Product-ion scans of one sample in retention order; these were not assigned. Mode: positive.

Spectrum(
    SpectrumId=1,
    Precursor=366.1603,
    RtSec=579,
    ms2={123.941: 100, 133.086: 92, 244.106: 85, 239.888: 81, 347.280: 81, 243.228: 73, 245.855: 73, 261.168: 73}
)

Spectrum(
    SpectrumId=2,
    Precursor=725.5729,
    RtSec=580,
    ms2={722.554: 100, 723.052: 87, 723.556: 34, 173.153: 21, 115.111: 17, 724.057: 17, 117.092: 17, 231.195: 13, 175.133: 12, 722.877: 10, 714.541: 9, 313.203: 8, 227.957: 7, 241.211: 7}
)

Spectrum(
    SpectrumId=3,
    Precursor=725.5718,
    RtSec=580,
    ms2={723.056: 100, 722.551: 89, 723.553: 43, 724.056: 19, 117.090: 15, 173.153: 13, 714.549: 8, 115.110: 7, 269.723: 7, 485.337: 6, 714.049: 6, 231.193: 6, 558.490: 6, 429.282: 5}
)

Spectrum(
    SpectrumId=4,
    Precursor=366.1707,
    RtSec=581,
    ms2={243.096: 100, 217.082: 65, 282.988: 57, 237.973: 53, 133.084: 47, 199.042: 47}
)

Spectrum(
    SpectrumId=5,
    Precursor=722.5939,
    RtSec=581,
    ms2={173.155: 100, 233.174: 90, 115.112: 87, 714.039: 81, 175.135: 66, 117.091: 55, 157.122: 45, 714.546: 40, 371.242: 32, 231.197: 31, 289.237: 31, 283.264: 29, 717.022: 27, 715.538: 24}
)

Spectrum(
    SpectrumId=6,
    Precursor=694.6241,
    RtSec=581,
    ms2={255.232: 100, 256.233: 45, 227.199: 40, 229.205: 19, 241.217: 18, 269.252: 16, 115.085: 15, 282.243: 15, 281.242: 14, 168.056: 13, 257.242: 13, 361.290: 13, 375.793: 12, 269.713: 11}
)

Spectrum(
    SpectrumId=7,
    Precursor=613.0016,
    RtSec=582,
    ms2={255.231: 100, 283.266: 76, 282.280: 57, 227.202: 49, 445.842: 40, 284.265: 31, 221.084: 24, 133.085: 23, 444.799: 23, 228.212: 22, 229.210: 22, 281.306: 22, 310.314: 22, 443.793: 22}
)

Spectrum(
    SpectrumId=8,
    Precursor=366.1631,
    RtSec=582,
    ms2={105.035: 100, 129.988: 78, 243.098: 78, 117.015: 74, 158.959: 70, 232.888: 70, 244.107: 67}
)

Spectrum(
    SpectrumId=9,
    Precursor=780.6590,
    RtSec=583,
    ms2={255.232: 100, 227.203: 77, 256.233: 28, 301.216: 11, 342.256: 10, 559.389: 10, 115.075: 9, 197.159: 9, 309.135: 9, 401.147: 9, 763.585: 9, 771.018: 9, 200.183: 9, 328.750: 9}
)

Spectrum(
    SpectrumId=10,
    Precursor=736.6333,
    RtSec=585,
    ms2={255.231: 100, 227.201: 59, 228.204: 31, 256.232: 31, 173.154: 17, 733.002: 11, 233.177: 10, 734.020: 10, 283.261: 9, 238.200: 8, 285.838: 7, 115.118: 7, 243.942: 7, 269.250: 7}
)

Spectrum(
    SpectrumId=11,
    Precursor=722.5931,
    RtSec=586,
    ms2={173.154: 100, 714.036: 50, 115.111: 39, 117.091: 38, 714.533: 30, 233.175: 27, 716.511: 25, 298.739: 24, 231.196: 24, 281.252: 23, 715.534: 20, 175.131: 20, 715.041: 18, 174.155: 18}
)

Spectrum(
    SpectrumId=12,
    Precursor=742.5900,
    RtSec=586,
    ms2={541.364: 100, 513.328: 87, 738.591: 83, 739.018: 58, 740.527: 54, 227.201: 50, 283.259: 50, 116.116: 48, 337.243: 48, 604.422: 48, 199.093: 46, 739.550: 46, 740.056: 46, 360.961: 44}
)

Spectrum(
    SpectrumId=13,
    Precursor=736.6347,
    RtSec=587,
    ms2={227.200: 100, 255.232: 96, 256.236: 22, 228.203: 17, 299.254: 8, 283.264: 8, 229.200: 8, 231.199: 6, 115.110: 6, 257.242: 6, 289.232: 5, 173.152: 5, 728.050: 4, 734.043: 4}
)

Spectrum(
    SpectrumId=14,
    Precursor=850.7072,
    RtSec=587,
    ms2={227.199: 100, 371.104: 28, 281.252: 22, 355.069: 19, 284.821: 17, 282.252: 14, 285.008: 13, 137.129: 13, 372.097: 13, 549.900: 12, 842.602: 12, 784.313: 11, 121.104: 11, 253.216: 11}
)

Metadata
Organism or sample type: Homo sapiens
MS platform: maXis
Preparation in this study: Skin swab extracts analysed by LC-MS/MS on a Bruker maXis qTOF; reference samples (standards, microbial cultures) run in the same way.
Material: skin swab
Data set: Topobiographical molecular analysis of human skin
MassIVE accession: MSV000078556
